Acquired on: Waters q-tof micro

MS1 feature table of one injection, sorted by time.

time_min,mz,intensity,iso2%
7.09,712.644,1.1e4,-
7.09,811.618,3.4e3,-
7.09,733.573,5.4e3,22
7.09,717.601,5.2e3,-
7.09,790.691,4.3e3,-
7.10,1056.836,8.1e3,27
7.10,795.646,2.5e3,-
7.10,186.222,1.4e3,-
7.10,968.814,2.6e3,-
7.10,874.712,1.8e3,-
7.12,858.693,5.3e3,-
7.12,877.717,1.9e3,-
7.12,892.736,1.9e3,-
7.13,833.680,4.4e3,24
7.13,941.776,4.0e3,-
7.13,712.639,1.4e3,-
7.13,878.735,3.7e3,-
7.13,167.071,1.4e3,-
7.13,914.756,5.5e3,21
7.13,887.711,1.7e3,-
7.13,893.735,1.5e3,-
7.14,940.773,5.4e3,-
7.14,880.715,3.2e3,-
7.14,886.675,1.8e3,-
7.14,891.724,1.7e3,-
7.14,966.787,1.9e3,-
7.14,821.663,1.7e3,-
7.14,916.775,1.6e3,-
7.14,874.738,1.5e3,-
7.15,831.708,1.5e3,-
7.15,700.658,9.9e3,13
7.15,678.677,6.1e3,20
7.15,1028.804,6.0e3,-
7.15,716.631,4.6e3,-
7.15,660.665,8.5e3,16
7.15,736.729,3.1e3,-
7.15,992.807,2.2e3,-
7.16,952.771,1.8e3,-
7.16,795.640,2.3e3,-
7.16,887.647,1.4e3,-
7.16,1082.848,1.7e3,42
7.16,861.631,1.4e3,-
7.16,993.793,1.4e3,-
7.16,842.730,1.4e3,-
7.17,845.670,1.9e3,-
7.17,887.663,2.6e3,-
7.17,226.951,2.1e3,-
7.17,913.701,1.6e3,-
7.18,995.329,3.5e3,-
7.18,994.332,3.4e3,-
7.18,840.705,2.7e3,-
7.18,708.507,2.2e3,-
7.18,837.634,1.6e3,-
7.18,996.330,3.6e3,37
7.18,449.274,1.8e3,-
7.18,1018.819,1.5e3,-
7.19,893.752,1.6e3,-
7.19,888.738,4.3e3,24
7.19,984.799,1.8e3,30
7.19,958.795,1.7e3,-
7.19,722.510,1.8e3,-
7.19,919.748,1.5e3,-
7.19,958.775,1.4e3,-
7.20,959.786,1.8e3,-
7.20,1002.784,1.5e3,-
7.20,886.762,3.0e3,-
7.20,913.674,1.4e3,-
7.21,978.786,1.9e3,-
7.21,939.691,1.4e3,-
7.21,893.742,1.4e3,-
7.22,575.503,6.7e3,-
7.22,547.471,4.8e3,-
7.22,918.753,2.9e3,-
7.22,842.719,2.7e3,-
7.22,892.734,2.3e3,-
7.22,936.780,2.1e3,-
7.22,667.618,1.6e3,-
7.22,884.729,1.6e3,-
7.23,237.112,3.5e3,-
7.23,177.164,2.4e3,-
7.23,573.488,2.1e3,-
7.23,603.439,1.8e3,-
7.23,263.128,1.5e3,-
7.23,535.378,1.5e3,-
7.23,847.674,1.4e3,-
7.23,778.687,2.6e3,-
7.23,713.549,1.9e3,-
7.23,441.298,1.7e3,-
7.23,708.512,1.5e3,-
7.23,331.187,1.4e3,-
7.23,790.559,2.8e3,-
7.23,576.502,2.3e3,-
7.23,1117.876,2.0e3,-
7.23,163.149,1.7e3,-
7.23,217.195,1.5e3,-
7.23,781.623,1.4e3,-
7.23,259.242,1.4e3,-
7.23,783.644,1.4e3,-
7.24,752.677,4.2e3,27
7.24,1030.819,4.1e3,30
7.24,149.133,2.2e3,-
7.24,731.620,2.0e3,-
7.24,109.101,1.6e3,-
7.24,601.520,1.5e3,-
7.24,467.313,1.4e3,-
7.24,726.661,5.3e3,-
7.24,817.708,2.7e3,-
7.24,731.609,2.2e3,-
7.24,757.631,1.9e3,-
7.24,995.794,1.4e3,-
7.24,747.591,1.4e3,-
7.24,822.670,1.4e3,-
7.24,860.747,1.9e3,-
7.26,994.787,2.3e3,-
7.26,779.691,1.7e3,-
7.26,790.686,1.7e3,-
7.26,326.379,1.4e3,-
7.27,1156.002,7.3e3,38
7.27,664.457,3.5e3,-
7.27,589.498,3.4e3,-
7.27,1056.830,3.3e3,-
7.27,1151.043,2.1e3,-
7.27,226.952,2.1e3,-
7.27,203.180,2.0e3,-
7.27,135.117,1.7e3,-
7.27,257.225,1.6e3,-
7.27,147.117,1.6e3,-
7.27,1091.861,1.5e3,-
7.27,159.116,1.4e3,-
7.27,680.692,4.9e3,13
7.27,584.539,2.5e3,-
7.27,969.772,1.8e3,-
7.27,175.148,1.6e3,-
7.27,189.165,1.4e3,-
7.27,1004.806,1.0e4,-
7.27,161.132,2.2e3,-
7.27,908.753,2.1e3,-
7.27,285.258,1.6e3,-
7.28,702.677,2.0e3,-
7.28,1090.860,2.2e3,-
7.29,892.753,1.4e3,-
7.29,944.769,2.4e3,-
7.29,384.362,2.1e3,-
7.29,950.752,5.9e3,21
7.29,1018.756,1.4e3,-
7.30,976.769,5.9e3,-
7.30,950.756,5.1e3,24
7.30,1012.841,1.5e3,-
7.30,1009.827,1.5e3,-
7.30,884.754,1.5e3,-
7.30,724.710,1.4e3,-
7.30,842.725,6.5e3,-
7.30,870.739,1.9e3,-
7.30,909.762,1.8e3,-
7.30,889.655,1.6e3,-
7.30,847.680,3.5e3,17
7.30,890.756,2.7e3,-
7.30,1002.788,2.0e3,-
7.30,874.699,1.8e3,-
7.31,883.757,1.6e3,-
7.31,601.516,1.4e3,-
7.31,1028.805,1.7e3,-
7.31,918.756,1.6e3,-
7.32,843.725,3.8e3,19
7.32,863.663,3.4e3,-
7.32,869.743,3.2e3,-
7.32,890.737,1.8e3,-
7.32,922.771,1.7e3,-
7.32,897.754,1.5e3,-
7.32,925.720,1.4e3,-
7.32,821.660,2.7e3,-
7.32,729.636,2.5e3,-
7.32,817.709,2.4e3,-
7.32,724.688,2.3e3,-
7.32,899.708,1.5e3,-
7.32,966.706,1.4e3,-
7.32,755.656,1.4e3,-
7.32,816.708,4.9e3,21
7.32,889.672,2.5e3,-
7.32,945.772,2.2e3,-
7.32,920.764,2.1e3,-
7.32,935.791,1.4e3,-
7.33,863.688,1.5e3,-
7.33,978.790,3.6e3,-
7.33,895.758,3.2e3,-
7.33,708.508,2.0e3,-
7.33,745.607,1.6e3,-
7.33,857.730,2.0e3,-
7.33,909.785,1.8e3,-
7.34,1058.854,8.2e3,-
7.34,837.638,2.7e3,-
7.34,899.719,2.5e3,-
7.34,923.780,1.7e3,-
7.34,1054.820,1.5e3,-
7.34,936.793,1.5e3,-
7.35,924.739,3.8e3,-
7.35,992.733,1.7e3,-
7.35,890.669,1.5e3,-
7.35,874.694,1.7e3,-
7.35,951.748,2.0e3,-
